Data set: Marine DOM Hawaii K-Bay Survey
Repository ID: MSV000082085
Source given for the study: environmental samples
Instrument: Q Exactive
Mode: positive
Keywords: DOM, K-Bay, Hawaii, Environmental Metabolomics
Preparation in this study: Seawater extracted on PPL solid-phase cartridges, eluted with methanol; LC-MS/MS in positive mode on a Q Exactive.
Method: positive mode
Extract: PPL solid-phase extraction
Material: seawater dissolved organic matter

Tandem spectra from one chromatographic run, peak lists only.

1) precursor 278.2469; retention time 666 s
95.086: 1000 | 81.070: 954 | 261.221: 658 | 109.101: 541 | 243.211: 420 | 121.101: 353 | 123.117: 316 | 93.070: 299 | 135.117: 297 | 107.085: 283 | 163.148: 263 | 278.247: 250 | 149.133: 219 | 173.132: 193 | 262.224: 183 | 177.164: 180 | 131.086: 170 | 137.132: 168 | 79.054: 155 | 145.101: 152 | 187.148: 145 | 161.133: 138 | 159.117: 135 | 133.101: 135 | 147.117: 135 | 83.086: 117 | 244.214: 114 | 119.086: 113

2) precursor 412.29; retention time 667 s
371.163: 1000 | 376.319: 990 | 377.322: 301 | 372.167: 286 | 412.289: 84 | 107.966: 31 | 115.075: 29 | 95.085: 23 | 83.085: 21 | 109.101: 20

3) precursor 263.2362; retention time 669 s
263.237: 1000 | 95.086: 778 | 81.070: 747 | 109.101: 478 | 245.226: 351 | 123.117: 254 | 121.101: 189 | 133.101: 168 | 107.085: 149 | 147.117: 146 | 93.070: 145 | 135.117: 138 | 83.086: 131 | 161.133: 130 | 79.054: 127 | 119.086: 126 | 137.133: 120 | 246.230: 114 | 149.133: 112 | 163.148: 101 | 175.148: 96 | 105.070: 90 | 91.054: 77 | 96.089: 74 | 151.148: 73 | 165.164: 68 | 97.101: 65 | 82.073: 58

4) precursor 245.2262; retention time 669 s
245.226: 1000 | 161.133: 294 | 133.101: 288 | 147.117: 241 | 119.085: 182 | 175.148: 170 | 121.101: 170 | 95.086: 167 | 81.070: 159 | 163.148: 151 | 91.054: 141 | 105.070: 133 | 107.085: 124 | 93.070: 110 | 109.101: 94 | 135.117: 90 | 189.164: 87 | 149.133: 83 | 79.054: 63 | 107.967: 32 | 203.180: 30 | 177.163: 30 | 134.105: 30 | 123.117: 29 | 162.137: 26 | 151.148: 18 | 83.085: 16 | 122.104: 15

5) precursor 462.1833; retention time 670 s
334.271: 1000 | 320.256: 775 | 335.275: 303 | 321.259: 218 | 312.289: 202 | 280.263: 125 | 313.292: 64 | 281.267: 34 | 83.086: 32 | 95.086: 25 | 90.977: 24 | 81.070: 22 | 97.101: 21

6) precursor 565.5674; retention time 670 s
310.309: 1000 | 282.278: 998 | 226.952: 356 | 281.295: 324 | 309.326: 305 | 311.313: 235 | 283.282: 214 | 158.964: 211 | 299.305: 207 | 327.337: 186 | 90.977: 168 | 565.565: 98 | 300.309: 49 | 328.340: 47 | 362.925: 21

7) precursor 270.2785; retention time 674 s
270.279: 1000 | 135.003: 705 | 158.154: 291 | 136.109: 39 | 232.236: 38 | 91.925: 37 | 85.050: 31

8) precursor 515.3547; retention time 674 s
515.355: 1000 | 226.952: 162 | 90.977: 146 | 158.964: 129 | 107.967: 87 | 243.942: 72 | 175.955: 31 | 226.929: 7 | 235.093: 7 | 280.243: 5 | 404.920: 5 | 105.998: 5

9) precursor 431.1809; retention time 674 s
431.183: 1000 | 90.977: 660 | 158.964: 531 | 226.952: 480 | 243.072: 114 | 210.092: 97 | 244.079: 60 | 156.138: 55 | 367.238: 44 | 108.079: 27 | 227.955: 27 | 150.125: 22 | 159.968: 22 | 100.076: 21 | 211.098: 20 | 137.081: 19

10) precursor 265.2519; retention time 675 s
265.252: 1000 | 83.086: 451 | 97.101: 450 | 95.086: 448 | 81.070: 381 | 247.242: 371 | 135.117: 356 | 121.101: 293 | 129.988: 285 | 109.101: 277 | 149.133: 211 | 111.117: 206 | 123.117: 131 | 107.085: 123 | 93.070: 123 | 248.245: 118 | 111.080: 91 | 163.148: 79 | 151.148: 68 | 97.065: 68 | 85.101: 64 | 165.164: 61 | 79.054: 58 | 90.977: 58 | 137.132: 57 | 125.096: 48 | 177.164: 47 | 96.089: 41

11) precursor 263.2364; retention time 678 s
263.237: 1000 | 95.086: 691 | 81.070: 672 | 109.101: 500 | 245.226: 374 | 123.117: 217 | 121.101: 184 | 93.070: 164 | 133.101: 154 | 161.133: 132 | 147.117: 127 | 83.086: 124 | 135.117: 123 | 119.086: 118 | 149.133: 117 | 107.086: 116 | 137.132: 111 | 163.148: 104 | 246.229: 98 | 175.148: 97 | 91.054: 94 | 105.070: 87 | 79.054: 86 | 165.164: 81 | 151.148: 75 | 97.101: 70 | 96.089: 60 | 82.073: 58

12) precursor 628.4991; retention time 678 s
89.060: 1000 | 133.086: 584 | 85.101: 167 | 177.112: 165 | 117.091: 92 | 87.044: 70 | 447.347: 63 | 97.101: 53 | 285.279: 48 | 611.474: 46 | 83.086: 41 | 90.063: 37 | 111.117: 36 | 134.089: 32 | 415.255: 31 | 329.304: 29

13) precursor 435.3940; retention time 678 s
154.123: 1000 | 171.149: 667 | 155.126: 106 | 109.101: 88 | 172.153: 72 | 137.096: 33

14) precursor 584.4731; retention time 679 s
89.060: 1000 | 133.086: 571 | 177.112: 183 | 85.101: 160 | 117.091: 64 | 285.278: 59 | 87.044: 58 | 567.448: 57 | 371.227: 50 | 97.101: 43 | 90.063: 43 | 134.089: 38 | 447.347: 35 | 83.086: 35 | 226.952: 35 | 111.117: 32 | 568.448: 30 | 221.139: 30 | 329.305: 30 | 90.977: 25 | 158.964: 24 | 99.117: 23 | 107.070: 22

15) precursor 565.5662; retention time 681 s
282.278: 1000 | 310.309: 944 | 226.952: 312 | 281.295: 309 | 309.326: 278 | 299.305: 225 | 311.313: 222 | 327.337: 213 | 283.282: 202 | 158.964: 158 | 90.977: 148 | 371.162: 127 | 565.565: 107 | 328.339: 53 | 300.310: 43 | 372.167: 43

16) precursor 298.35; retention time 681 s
298.346: 1000 | 162.998: 190 | 184.889: 140 | 258.114: 71 | 90.977: 63 | 95.034: 18 | 257.266: 14 | 230.986: 13 | 104.009: 13 | 87.977: 11 | 80.948: 10 | 143.064: 9

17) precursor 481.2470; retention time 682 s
481.249: 1000 | 372.166: 810 | 373.162: 426 | 89.060: 230 | 371.162: 191 | 107.967: 118 | 133.086: 111 | 90.977: 57 | 283.175: 45 | 85.102: 35 | 87.044: 34 | 360.104: 33 | 95.086: 29 | 177.112: 28 | 200.976: 28 | 105.142: 26 | 123.118: 22

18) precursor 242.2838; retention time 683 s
242.284: 1000 | 107.967: 303 | 85.101: 142 | 90.977: 90 | 106.951: 38 | 86.105: 13 | 201.113: 11 | 202.096: 10 | 158.964: 9 | 233.105: 8 | 175.034: 8 | 199.147: 7

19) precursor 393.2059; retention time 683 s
172.115: 1000 | 116.053: 756 | 204.088: 221 | 173.119: 126 | 89.042: 43 | 117.057: 41 | 205.091: 35 | 156.138: 30

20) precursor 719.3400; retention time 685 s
371.163: 1000 | 372.165: 282 | 719.334: 232 | 226.952: 186 | 90.977: 86 | 158.964: 61 | 87.044: 38 | 91.926: 23 | 243.943: 22

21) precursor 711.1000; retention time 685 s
371.163: 1000 | 439.151: 318 | 372.165: 236 | 507.137: 142 | 440.151: 47 | 90.977: 37 | 95.085: 33 | 525.068: 26 | 129.988: 24 | 158.963: 22

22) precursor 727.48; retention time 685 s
727.482: 1000 | 371.163: 707 | 439.150: 209 | 686.433: 146 | 507.138: 48 | 372.167: 36 | 133.086: 31 | 90.977: 28 | 89.060: 26 | 99.081: 26 | 158.965: 26 | 686.035: 25 | 542.804: 23 | 176.900: 22

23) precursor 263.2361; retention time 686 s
263.236: 1000 | 81.070: 647 | 95.086: 639 | 109.101: 556 | 245.226: 417 | 121.101: 194 | 123.117: 192 | 133.101: 175 | 119.086: 136 | 83.086: 86 | 93.070: 85 | 79.054: 84 | 161.133: 84 | 175.149: 81 | 147.117: 75 | 107.086: 75 | 149.133: 69 | 246.229: 66 | 222.977: 65 | 105.070: 63 | 181.950: 62 | 151.148: 62 | 135.117: 62 | 124.120: 60 | 137.133: 59 | 189.164: 58 | 163.148: 49 | 97.101: 47

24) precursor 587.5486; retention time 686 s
587.549: 1000 | 216.924: 7

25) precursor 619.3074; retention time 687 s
619.309: 1000 | 499.360: 150 | 500.364: 48 | 142.939: 9 | 239.087: 8 | 570.102: 8 | 90.976: 8 | 539.351: 8 | 265.101: 8 | 554.127: 7 | 529.731: 7 | 465.539: 7 | 505.653: 7 | 300.909: 7 | 403.027: 6 | 102.869: 6 | 80.899: 6 | 123.116: 6

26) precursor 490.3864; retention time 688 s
490.389: 1000 | 458.361: 560 | 459.365: 258 | 90.977: 35 | 184.889: 33 | 194.115: 29 | 209.118: 24 | 82.945: 24 | 226.952: 22 | 422.244: 22 | 158.965: 20 | 408.138: 17 | 282.278: 16 | 135.117: 16

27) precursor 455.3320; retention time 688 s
455.332: 1000 | 371.163: 467 | 373.161: 69 | 184.889: 68 | 252.876: 52 | 415.188: 51 | 172.115: 30 | 116.053: 24 | 82.945: 19 | 320.862: 14 | 90.976: 12

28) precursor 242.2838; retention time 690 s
242.284: 1000 | 107.967: 380 | 85.101: 124 | 90.977: 110 | 106.950: 25 | 175.034: 11 | 201.113: 8

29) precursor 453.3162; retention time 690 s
371.163: 1000 | 453.318: 606 | 372.166: 314 | 413.195: 208 | 90.977: 185 | 385.181: 166 | 80.948: 146 | 109.029: 68 | 172.115: 59 | 404.316: 58 | 82.945: 56 | 386.180: 52 | 413.258: 35 | 181.950: 26 | 372.288: 26 | 107.967: 24 | 236.060: 24 | 158.964: 23

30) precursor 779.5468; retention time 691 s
779.554: 1000 | 87.044: 612 | 371.164: 497 | 499.422: 314 | 372.167: 234 | 90.977: 211 | 507.140: 121 | 440.158: 121 | 158.964: 103 | 226.952: 100 | 439.149: 99 | 117.091: 78 | 389.660: 65

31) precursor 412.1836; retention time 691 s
371.163: 1000 | 372.166: 265 | 172.116: 121 | 116.053: 102 | 173.119: 79 | 107.967: 69 | 174.111: 61 | 118.049: 54 | 116.071: 46 | 117.057: 36 | 90.977: 31 | 142.939: 29 | 131.026: 26

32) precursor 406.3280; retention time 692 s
406.329: 1000 | 360.324: 814 | 361.327: 260 | 135.003: 40 | 184.889: 21 | 129.988: 17

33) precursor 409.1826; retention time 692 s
172.115: 1000 | 116.053: 715 | 204.087: 209 | 173.119: 117 | 117.057: 40 | 89.042: 35 | 205.090: 28 | 97.065: 25 | 128.144: 21

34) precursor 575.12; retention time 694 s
371.163: 1000 | 372.166: 232 | 439.150: 228 | 440.155: 76 | 90.977: 21

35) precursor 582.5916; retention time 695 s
282.278: 1000 | 281.295: 353 | 299.305: 272 | 537.535: 214 | 283.282: 191 | 226.952: 163 | 538.538: 113 | 90.977: 97 | 158.964: 97 | 243.942: 64 | 300.308: 63 | 107.967: 55

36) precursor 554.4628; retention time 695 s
89.060: 1000 | 133.086: 542 | 85.101: 178 | 177.112: 154 | 327.202: 81 | 537.437: 76 | 447.348: 54 | 117.091: 53 | 87.044: 53 | 299.294: 45 | 97.101: 43 | 111.117: 41 | 134.089: 41 | 129.988: 39 | 83.086: 36 | 221.138: 35 | 90.977: 35 | 90.063: 34 | 538.437: 34 | 343.322: 21 | 355.070: 20

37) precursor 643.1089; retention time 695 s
371.163: 1000 | 439.150: 261 | 372.166: 240 | 87.044: 148 | 90.977: 99 | 440.155: 75 | 158.964: 57 | 507.138: 34 | 226.952: 34

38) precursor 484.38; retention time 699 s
484.375: 1000 | 202.123: 77 | 203.107: 75 | 107.002: 73 | 203.067: 65

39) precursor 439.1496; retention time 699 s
371.163: 1000 | 372.166: 316 | 87.044: 309 | 399.197: 140 | 82.945: 63 | 90.977: 60 | 357.148: 43 | 107.967: 20

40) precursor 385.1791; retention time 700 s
385.179: 1000 | 107.967: 210 | 324.326: 189 | 325.329: 66 | 368.391: 60 | 181.950: 56 | 90.976: 49 | 80.948: 46 | 104.009: 43 | 147.014: 38 | 82.945: 38 | 296.759: 36 | 162.999: 36 | 135.163: 35 | 104.126: 34 | 105.046: 34

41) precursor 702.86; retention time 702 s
226.952: 1000 | 158.964: 537 | 90.977: 395 | 362.926: 220 | 87.044: 63 | 294.939: 56 | 430.913: 43 | 227.955: 43 | 89.060: 22 | 117.091: 21

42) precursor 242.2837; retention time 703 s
242.284: 1000 | 107.967: 276 | 85.101: 147 | 90.977: 106 | 106.951: 34 | 175.034: 12 | 79.097: 7 | 77.972: 6

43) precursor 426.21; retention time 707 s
385.179: 1000 | 386.182: 294 | 142.938: 27

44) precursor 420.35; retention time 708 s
90.977: 1000 | 80.948: 753 | 420.345: 752 | 146.982: 719 | 321.143: 646 | 216.923: 575 | 158.964: 534 | 226.952: 354 | 221.055: 240 | 203.045: 144 | 220.168: 124 | 304.262: 83 | 156.139: 43 | 124.076: 38 | 139.112: 37 | 141.089: 36 | 95.086: 30 | 107.966: 28 | 121.101: 23 | 148.935: 22 | 339.388: 20

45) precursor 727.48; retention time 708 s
727.479: 1000 | 387.178: 203 | 385.179: 179 | 371.162: 126 | 320.865: 76 | 686.437: 69 | 184.888: 48 | 90.977: 48 | 133.086: 48 | 252.875: 47 | 386.183: 43 | 455.171: 43 | 83.086: 33 | 106.983: 26

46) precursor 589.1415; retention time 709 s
385.179: 1000 | 386.182: 273 | 453.165: 232 | 454.170: 71 | 90.977: 47 | 216.923: 25 | 226.952: 24

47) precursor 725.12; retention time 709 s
385.179: 1000 | 453.166: 300 | 386.182: 271 | 521.154: 124 | 685.437: 112 | 87.044: 88 | 454.168: 80 | 90.977: 77 | 226.952: 56 | 158.964: 50 | 216.923: 40 | 522.155: 35

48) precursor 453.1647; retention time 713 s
385.179: 1000 | 386.182: 303 | 413.266: 203 | 371.163: 61 | 413.211: 47 | 90.977: 34 | 301.140: 28 | 80.948: 20

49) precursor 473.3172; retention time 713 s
361.193: 1000 | 305.129: 524 | 417.255: 344 | 249.067: 319 | 362.196: 297 | 306.133: 119 | 418.259: 109 | 473.316: 89 | 250.070: 52 | 192.138: 20

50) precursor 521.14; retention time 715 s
385.178: 1000 | 386.182: 267 | 301.059: 246 | 481.284: 218 | 299.061: 191 | 167.056: 159 | 300.061: 135 | 91.057: 92 | 453.166: 78 | 346.975: 75 | 149.045: 64 | 302.059: 61 | 90.977: 54 | 169.052: 48 | 87.044: 46 | 168.056: 41 | 417.033: 40 | 361.026: 35 | 345.978: 33 | 454.169: 29 | 80.948: 26 | 344.975: 26 | 158.964: 26

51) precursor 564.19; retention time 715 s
282.279: 1000 | 310.310: 970 | 209.118: 333 | 327.338: 286 | 299.305: 281 | 309.326: 278 | 237.112: 272 | 281.294: 260 | 210.121: 208 | 90.977: 178 | 238.116: 167 | 158.964: 67 | 397.198: 47 | 107.967: 43 | 308.290: 36 | 507.059: 35 | 501.962: 34 | 186.965: 33 | 142.000: 29 | 184.890: 29
